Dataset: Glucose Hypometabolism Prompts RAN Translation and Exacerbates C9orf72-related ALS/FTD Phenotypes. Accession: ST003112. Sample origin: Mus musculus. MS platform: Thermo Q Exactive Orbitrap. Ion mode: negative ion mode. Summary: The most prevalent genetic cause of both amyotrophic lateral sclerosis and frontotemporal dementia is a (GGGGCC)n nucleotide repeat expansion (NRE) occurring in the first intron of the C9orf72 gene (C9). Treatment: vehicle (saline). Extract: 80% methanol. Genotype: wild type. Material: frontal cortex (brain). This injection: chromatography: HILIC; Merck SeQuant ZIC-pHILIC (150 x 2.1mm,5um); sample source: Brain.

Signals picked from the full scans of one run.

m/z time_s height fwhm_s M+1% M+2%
305.081 557 1.0e5 11 - -
381.031 557 1.0e5 13 - -
390.981 557 8.5e4 14 - -
372.970 557 7.8e4 11 - -
234.999 557 6.1e4 7 - -
338.004 557 5.1e4 9 - -
205.083 557 4.2e4 17 - -
243.027 557 3.5e4 17 - -
139.007 557 3.1e4 15 - -
389.985 557 2.7e4 9 - -
292.031 557 2.3e4 44 - -
217.083 559 2.1e5 12 - -
300.870 559 1.4e5 10 - -
401.057 559 9.9e4 16 - -
253.093 559 6.6e4 15 - -
436.112 559 4.9e4 5 - -
279.098 559 4.6e4 9 - -
369.993 559 4.6e4 6 - -
157.006 559 4.2e4 40 - -
431.104 559 4.0e4 11 - -
338.099 559 3.4e4 9 - -
480.122 559 3.3e4 5 - -
302.000 559 3.3e4 10 - -
317.002 559 2.7e4 5 - -
393.080 560 2.9e5 6 13 -
275.054 560 1.6e5 14 - -
398.119 560 1.4e5 10 13 -
784.149 560 9.0e4 12 32 -
344.038 560 5.8e4 7 - -
228.009 560 5.7e4 27 - -
210.033 560 4.9e4 15 - -
159.030 560 4.2e4 60 - -
215.032 560 3.1e4 9 - -
655.222 560 2.7e4 5 - -
414.093 560 2.2e4 8 - -
149.045 561 2.4e5 31 - -
327.012 561 2.2e5 9 - -
300.921 561 2.0e5 12 - -
164.038 561 1.7e5 14 - -
128.010 561 1.4e5 10 - -
302.072 561 1.3e5 9 - -
253.031 561 1.1e5 23 - -
145.062 561 1.0e5 22 - -
421.028 561 9.3e4 9 - -
253.009 561 9.1e4 9 - -
320.062 561 8.6e4 12 - -
410.098 561 6.9e4 7 - -
366.989 561 6.5e4 7 - -
316.739 561 6.5e4 10 - -
277.050 561 4.5e4 16 - -
388.055 561 4.4e4 9 - -
338.055 561 4.2e4 8 - -
317.947 561 4.1e4 7 - -
286.069 561 4.0e4 7 - -
256.019 561 3.5e4 15 - -
237.008 561 3.4e4 14 - -
250.056 561 3.3e4 21 - -
400.098 561 3.3e4 7 - -
270.046 561 3.0e4 5 - -
139.040 561 2.4e4 42 - -
202.072 561 2.4e4 17 - -
175.072 562 1.5e5 11 - -
215.837 562 1.4e5 16 - -
221.066 562 8.4e4 35 - -
365.036 562 6.9e4 25 - -
469.168 562 6.8e4 8 - -
188.905 562 6.8e4 13 - -
217.835 562 6.7e4 16 - -
356.065 562 6.5e4 6 - -
232.094 562 6.2e4 11 - -
128.040 562 3.9e4 9 - -
223.039 562 3.3e4 50 - -
319.078 562 2.9e4 18 - -
146.082 562 2.6e4 11 - -
127.998 562 2.1e4 25 - -
573.219 563 1.9e5 10 20 -
171.006 563 1.0e5 11 - -
318.096 563 9.6e4 10 - -
431.141 563 5.4e4 8 - -
173.045 563 4.1e4 56 - -
119.039 563 3.7e4 28 - -
119.039 563 3.4e4 34 - -
901.369 563 3.3e4 5 - -
797.318 563 2.7e4 5 - -
274.177 563 2.5e4 5 - -
179.045 563 2.4e4 25 - -
479.199 563 2.4e4 7 - -
185.045 563 2.3e4 44 - -
302.101 565 3.2e5 11 10 -
292.072 565 2.3e5 11 - -
644.267 565 1.4e5 8 26 -
324.057 565 1.3e5 11 - -
122.025 565 1.3e5 7 - -
346.127 565 8.8e4 11 - -
116.934 565 7.2e4 101 - -
540.216 565 6.6e4 11 - -
125.900 565 6.0e4 11 - -
306.046 565 5.8e4 11 - -
203.103 565 4.1e4 10 - -
119.030 565 3.5e4 34 - -
